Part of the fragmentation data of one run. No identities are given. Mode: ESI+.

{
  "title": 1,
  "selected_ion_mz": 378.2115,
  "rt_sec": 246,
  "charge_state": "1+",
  "Mz": [95.1074, 97.0803, 99.0251, 109.0159, 111.1436, 113.1151, 115.0599, 123.0491, 125.1295, 131.0526, 137.1209, 139.0174, 141.0546, 142.0459, 151.1541, 155.0929, 157.1045, 159.0160, 171.1248, 191.1996, 207.1118, 217.2258, 231.1247, 248.2444, 257.0160, 282.2872, 290.3021, 293.2259, 295.3494, 318.1657, 319.2929, 333.4153, 343.2303, 359.3456, 360.2138, 361.1968],
  "rel_int": [183, 526, 648, 104, 245, 435, 374, 222, 125, 112, 93, 184, 387, 124, 85, 117, 379, 94, 107, 92, 88, 80, 110, 458, 78, 90, 79, 90, 101, 213, 117, 110, 188, 255, 1000, 864]
}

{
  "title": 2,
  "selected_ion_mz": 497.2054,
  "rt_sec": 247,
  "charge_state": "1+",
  "Mz": [197.0813, 401.2573, 419.2507, 440.2067, 441.1738, 447.2244, 465.2216, 479.2237],
  "rel_int": [129, 418, 1000, 69, 59, 244, 523, 293]
}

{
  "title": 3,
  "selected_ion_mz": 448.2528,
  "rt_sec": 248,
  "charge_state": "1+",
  "Mz": [97.0690, 99.0150, 109.0606, 111.1282, 113.0903, 115.0444, 123.1006, 125.1098, 137.0074, 141.0717, 157.1539, 165.1770, 169.0852, 171.1508, 181.1134, 187.1402, 204.1595, 227.1422, 301.1949, 318.2421, 360.2525, 371.2372, 381.2317, 385.3594, 388.2081, 391.2792, 392.1621, 395.1060, 397.3124, 402.3611, 403.2009, 411.4093, 413.2634, 429.4348, 430.3774, 431.2574],
  "rel_int": [92, 103, 86, 68, 128, 108, 126, 38, 43, 86, 96, 53, 205, 51, 35, 50, 72, 43, 45, 260, 39, 95, 53, 48, 44, 46, 1000, 35, 59, 55, 67, 68, 236, 152, 413, 712]
}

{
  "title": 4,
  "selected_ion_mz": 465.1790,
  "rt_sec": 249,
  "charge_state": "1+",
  "Mz": [331.1766, 387.1861, 409.0938, 433.1364, 447.2920],
  "rel_int": [40, 634, 1000, 972, 43]
}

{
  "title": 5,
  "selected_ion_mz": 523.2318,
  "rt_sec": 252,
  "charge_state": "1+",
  "Mz": [123.0813, 193.0498, 209.2161, 233.2148, 249.1350, 251.2275, 279.1695, 293.1460, 294.9913, 321.1089, 323.2036, 335.0230, 337.1428, 363.1951, 365.2502, 392.1619, 393.2083, 407.2391, 409.2691, 419.2758, 423.3346, 425.2171, 435.0573, 445.5063, 447.3408, 449.3292, 451.1032, 463.0576, 464.1338, 465.2291, 477.2519, 479.3708, 487.3075, 504.5708, 505.3040, 506.3199],
  "rel_int": [64, 71, 63, 53, 78, 99, 58, 114, 131, 70, 127, 71, 110, 64, 81, 60, 220, 57, 72, 81, 78, 78, 140, 72, 57, 85, 73, 319, 54, 1000, 89, 72, 105, 336, 564, 134]
}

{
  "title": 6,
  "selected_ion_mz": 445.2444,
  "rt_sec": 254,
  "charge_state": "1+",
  "Mz": [123.0470, 177.1576, 181.0727, 195.1425, 197.1314, 211.1468, 225.1119, 255.1856, 271.2804, 283.1383, 295.3019, 311.2520, 313.2844, 315.3267, 325.2386, 329.3095, 333.2413, 335.0283, 341.0001, 357.2525, 371.4098, 373.1414, 381.3879, 382.3626, 383.1405, 385.3196, 387.2158, 399.4070, 401.2502, 403.4193, 409.3083, 410.2606, 427.2569, 428.2658, 429.1768, 436.8643],
  "rel_int": [61, 34, 37, 35, 37, 50, 39, 60, 36, 36, 34, 39, 118, 55, 60, 76, 36, 35, 52, 64, 67, 48, 61, 57, 46, 171, 52, 138, 67, 40, 212, 98, 1000, 520, 400, 231]
}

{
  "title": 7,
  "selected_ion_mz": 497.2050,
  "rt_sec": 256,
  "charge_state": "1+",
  "Mz": [197.0583, 401.2654, 419.2650, 440.1703, 441.1965, 447.2258, 465.2445, 479.2444],
  "rel_int": [120, 418, 1000, 48, 47, 221, 514, 263]
}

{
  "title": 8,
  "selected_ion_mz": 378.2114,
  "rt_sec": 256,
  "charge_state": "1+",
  "Mz": [83.0899, 85.0495, 95.1236, 97.1347, 99.0354, 101.0345, 109.0125, 111.1247, 113.0517, 115.0808, 123.1268, 125.1452, 127.0681, 137.0880, 139.0904, 142.1732, 151.1562, 155.1803, 157.0720, 159.0149, 171.1406, 231.2051, 248.1746, 287.1763, 289.1810, 290.3528, 311.2859, 315.2939, 318.2638, 319.3149, 320.9948, 322.1655, 333.3949, 343.3222, 360.1644, 361.1443],
  "rel_int": [86, 143, 310, 478, 798, 324, 302, 342, 415, 664, 379, 78, 109, 78, 135, 191, 97, 156, 531, 186, 127, 75, 412, 72, 84, 140, 99, 134, 114, 191, 222, 324, 74, 274, 1000, 840]
}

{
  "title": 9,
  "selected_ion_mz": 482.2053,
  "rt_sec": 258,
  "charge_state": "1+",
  "Mz": [295.1379, 393.1964, 421.2715, 422.2942, 423.2473, 446.3065, 463.3363, 464.4505, 465.2146],
  "rel_int": [37, 32, 49, 35, 39, 33, 124, 231, 1000]
}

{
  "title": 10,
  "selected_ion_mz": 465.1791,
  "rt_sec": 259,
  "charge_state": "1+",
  "Mz": [331.1407, 377.1154, 387.2018, 409.1223, 433.1578, 433.7606],
  "rel_int": [38, 34, 630, 901, 1000, 32]
}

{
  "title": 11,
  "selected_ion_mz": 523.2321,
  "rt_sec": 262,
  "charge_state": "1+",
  "Mz": [251.2940, 295.2370, 323.3392, 335.1989, 337.1994, 363.2704, 379.2999, 385.3130, 409.1784, 411.2789, 435.2819, 445.3740, 447.2890, 463.2624, 465.1955, 466.2286, 477.3683, 491.2388, 499.9598, 504.4130, 505.3847, 506.2971],
  "rel_int": [42, 36, 54, 61, 52, 74, 59, 38, 34, 31, 50, 33, 38, 104, 1000, 46, 58, 33, 31, 60, 206, 35]
}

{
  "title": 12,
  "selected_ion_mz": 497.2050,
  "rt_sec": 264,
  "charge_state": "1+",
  "Mz": [197.0703, 401.2384, 419.2354, 440.2142, 441.1601, 447.1751, 465.2010, 479.2161],
  "rel_int": [125, 420, 1000, 99, 69, 217, 542, 260]
}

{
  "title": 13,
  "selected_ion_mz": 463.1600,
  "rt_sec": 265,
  "Mz": [275.0075, 351.0386, 407.1009, 463.1631],
  "rel_int": [130, 220, 1000, 276]
}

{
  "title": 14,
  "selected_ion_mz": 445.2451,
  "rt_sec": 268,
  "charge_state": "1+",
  "Mz": [183.2133, 191.1242, 271.2477, 281.2089, 283.1575, 311.3565, 313.2512, 325.2426, 329.3320, 341.3035, 345.3500, 347.2406, 357.2300, 367.3297, 383.3681, 385.2968, 387.3173, 389.0481, 399.3427, 401.3439, 409.3779, 410.3464, 426.2149, 427.2879, 428.3097, 429.1791, 436.8256],
  "rel_int": [48, 35, 31, 37, 34, 35, 81, 56, 52, 33, 49, 39, 84, 33, 34, 165, 49, 41, 120, 43, 193, 85, 84, 1000, 417, 255, 130]
}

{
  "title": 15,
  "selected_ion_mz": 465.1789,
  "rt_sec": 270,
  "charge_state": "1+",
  "Mz": [331.1690, 387.2202, 408.2584, 409.1629, 433.1903],
  "rel_int": [39, 661, 39, 416, 1000]
}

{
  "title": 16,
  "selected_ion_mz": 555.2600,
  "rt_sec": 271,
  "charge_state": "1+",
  "Mz": [209.0251, 239.1357, 253.1889, 267.1465, 295.2001, 309.1550, 311.1437, 323.2587, 339.0482, 353.2275, 367.1250, 425.1577, 465.2773, 466.2839, 467.3070, 479.4767, 481.0854, 492.6024, 495.0529, 496.2580, 497.2249, 509.3988, 510.5149, 536.2974, 537.3896, 538.3919, 546.8164],
  "rel_int": [34, 31, 39, 39, 49, 34, 47, 31, 38, 42, 31, 133, 89, 70, 71, 31, 68, 33, 272, 417, 1000, 36, 31, 66, 198, 47, 98]
}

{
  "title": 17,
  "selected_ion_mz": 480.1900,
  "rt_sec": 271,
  "Mz": [423.1859, 461.3176, 462.4864, 463.1671],
  "rel_int": [60, 61, 106, 1000]
}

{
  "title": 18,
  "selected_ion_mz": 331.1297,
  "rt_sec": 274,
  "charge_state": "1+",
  "Mz": [101.0749, 175.0224, 181.0850, 227.0128, 231.0580, 275.0835, 313.2089],
  "rel_int": [46, 704, 74, 96, 391, 1000, 67]
}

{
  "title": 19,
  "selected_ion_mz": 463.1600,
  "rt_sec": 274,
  "Mz": [275.0078, 351.0388, 407.1012, 463.1631],
  "rel_int": [122, 174, 1000, 408]
}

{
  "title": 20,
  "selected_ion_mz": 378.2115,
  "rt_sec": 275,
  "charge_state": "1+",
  "Mz": [85.0304, 97.0840, 99.1242, 101.0927, 111.1000, 113.1282, 115.0276, 121.1617, 123.0977, 125.0824, 129.1089, 130.9922, 137.1278, 141.0860, 142.0891, 153.1211, 155.1414, 157.1416, 159.1604, 181.1864, 191.1881, 202.8221, 231.1111, 248.1530, 273.2174, 290.3547, 315.2737, 318.1512, 319.2555, 321.1874, 322.1461, 327.2158, 342.4255, 343.2584, 360.1099, 361.2566],
  "rel_int": [144, 453, 459, 340, 325, 457, 517, 77, 309, 144, 76, 162, 129, 148, 108, 99, 111, 472, 70, 112, 81, 77, 113, 299, 81, 71, 144, 215, 75, 96, 231, 86, 94, 203, 941, 1000]
}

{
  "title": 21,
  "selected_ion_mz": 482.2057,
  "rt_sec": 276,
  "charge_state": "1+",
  "Mz": [295.2873, 297.1769, 419.3166, 421.4413, 422.2724, 437.3320, 446.3997, 447.3540, 464.3618, 465.2471],
  "rel_int": [39, 44, 42, 46, 36, 34, 31, 42, 180, 1000]
}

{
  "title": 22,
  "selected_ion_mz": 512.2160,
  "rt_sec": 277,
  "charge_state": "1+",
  "Mz": [267.2200, 416.3523, 434.3489, 435.4658, 453.4808, 466.2874, 467.2145, 477.4094, 480.3727, 493.5003, 494.6971, 495.3592, 503.5835],
  "rel_int": [30, 32, 63, 34, 32, 69, 176, 45, 51, 63, 342, 1000, 105]
}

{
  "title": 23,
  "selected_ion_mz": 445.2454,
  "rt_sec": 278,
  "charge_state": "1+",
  "Mz": [137.0837, 168.8730, 180.2217, 187.2398, 196.7857, 234.1146, 235.0885, 237.1059, 239.1501, 249.1933, 253.2743, 285.2773, 287.1243, 313.0862, 315.2234, 321.1826, 329.3047, 336.2451, 337.3086, 363.3643, 368.2312, 369.4547, 371.3435, 373.4319, 385.2040, 387.1298, 389.3397, 394.2932, 399.4271, 401.3639, 409.3084, 413.5078, 427.2373, 428.2198, 429.2078, 436.8064],
  "rel_int": [49, 146, 59, 53, 112, 40, 44, 42, 107, 57, 64, 60, 42, 48, 130, 49, 103, 40, 50, 68, 44, 40, 104, 55, 70, 42, 62, 48, 58, 48, 346, 93, 1000, 511, 244, 73]
}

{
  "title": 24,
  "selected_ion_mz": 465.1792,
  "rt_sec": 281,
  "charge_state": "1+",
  "Mz": [331.2674, 369.3224, 377.3031, 387.2284, 405.2112, 409.1450, 419.4199, 429.3368, 433.1957, 446.3098, 447.3115],
  "rel_int": [38, 39, 39, 555, 43, 1000, 31, 37, 789, 49, 273]
}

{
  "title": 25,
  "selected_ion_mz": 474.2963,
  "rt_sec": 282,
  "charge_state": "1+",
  "Mz": [109.1007, 113.1119, 123.0322, 125.1214, 137.0998, 153.1674, 157.1443, 169.1392, 211.1214, 255.1555, 269.0629, 281.1210, 282.9746, 327.3350, 341.2028, 343.2812, 387.2440, 397.2559, 399.2869, 411.3995, 413.3649, 414.2683, 415.3254, 416.2977, 421.0218, 423.2936, 427.2801, 428.4371, 429.2520, 437.3645, 438.4479, 439.3391, 455.3085, 456.3000, 457.2197, 465.7485],
  "rel_int": [38, 37, 105, 33, 44, 35, 36, 48, 35, 37, 39, 34, 46, 38, 41, 50, 339, 91, 48, 53, 54, 57, 52, 51, 46, 61, 35, 38, 68, 119, 88, 264, 249, 317, 1000, 38]
}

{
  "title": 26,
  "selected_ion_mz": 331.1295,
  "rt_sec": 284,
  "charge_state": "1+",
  "Mz": [83.0494, 175.0269, 181.0415, 227.0641, 231.0786, 275.0789, 313.3081],
  "rel_int": [108, 759, 72, 97, 408, 1000, 56]
}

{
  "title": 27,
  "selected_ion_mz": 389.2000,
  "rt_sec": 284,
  "Mz": [175.0157, 277.0734, 332.1334, 333.1357, 389.1974],
  "rel_int": [35, 35, 291, 1000, 444]
}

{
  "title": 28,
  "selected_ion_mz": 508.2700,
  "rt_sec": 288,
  "Mz": [111.1112, 113.0225, 115.0284, 122.0114, 157.0415, 165.1083, 169.1480, 181.1285, 194.9774, 295.2399, 319.2281, 320.1132, 335.2427, 339.2510, 347.2598, 362.2453, 369.2095, 378.3160, 389.2808, 393.2400, 420.3820, 425.1903, 445.1916, 447.2288, 448.2805, 449.3306, 450.3431, 453.1495, 463.4721, 471.3492, 472.5192, 473.2410, 481.2675, 489.3299, 490.3123, 491.2289],
  "rel_int": [34, 34, 31, 311, 74, 51, 35, 33, 69, 47, 111, 63, 62, 99, 32, 35, 110, 59, 32, 37, 42, 49, 87, 97, 122, 39, 41, 1000, 33, 51, 55, 94, 115, 217, 354, 158]
}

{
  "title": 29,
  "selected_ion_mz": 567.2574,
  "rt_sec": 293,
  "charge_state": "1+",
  "Mz": [306.9590, 323.2301, 381.1502, 429.3273, 437.1964, 467.2512, 479.2355, 493.0226, 507.3379, 509.2079, 548.3348, 549.3315],
  "rel_int": [43, 40, 40, 89, 82, 48, 36, 37, 96, 1000, 56, 202]
}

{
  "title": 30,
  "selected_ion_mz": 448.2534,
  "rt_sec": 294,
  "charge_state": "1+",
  "Mz": [97.1308, 99.0550, 101.1184, 109.1348, 111.1361, 112.9959, 115.0913, 123.1205, 125.1253, 157.1427, 169.0666, 179.0811, 187.0887, 204.1481, 213.2274, 229.1087, 243.1662, 301.2215, 318.1813, 353.2225, 354.1770, 371.2784, 381.1909, 385.1890, 388.2879, 391.1673, 392.1304, 397.2350, 401.4121, 403.3237, 411.4022, 412.4214, 413.3111, 429.3317, 430.3579, 431.2360],
  "rel_int": [201, 179, 97, 168, 94, 216, 182, 199, 79, 192, 323, 61, 123, 118, 61, 75, 69, 82, 416, 443, 205, 113, 73, 110, 111, 573, 290, 66, 122, 178, 203, 134, 268, 682, 804, 1000]
}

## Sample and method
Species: Homo sapiens
Instrument: LTQ Velos ETD
Study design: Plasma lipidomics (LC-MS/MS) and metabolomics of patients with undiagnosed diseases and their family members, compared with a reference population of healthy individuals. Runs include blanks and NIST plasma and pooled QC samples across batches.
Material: blood plasma
Method: LC-MS/MS lipidomics, positive mode
Title: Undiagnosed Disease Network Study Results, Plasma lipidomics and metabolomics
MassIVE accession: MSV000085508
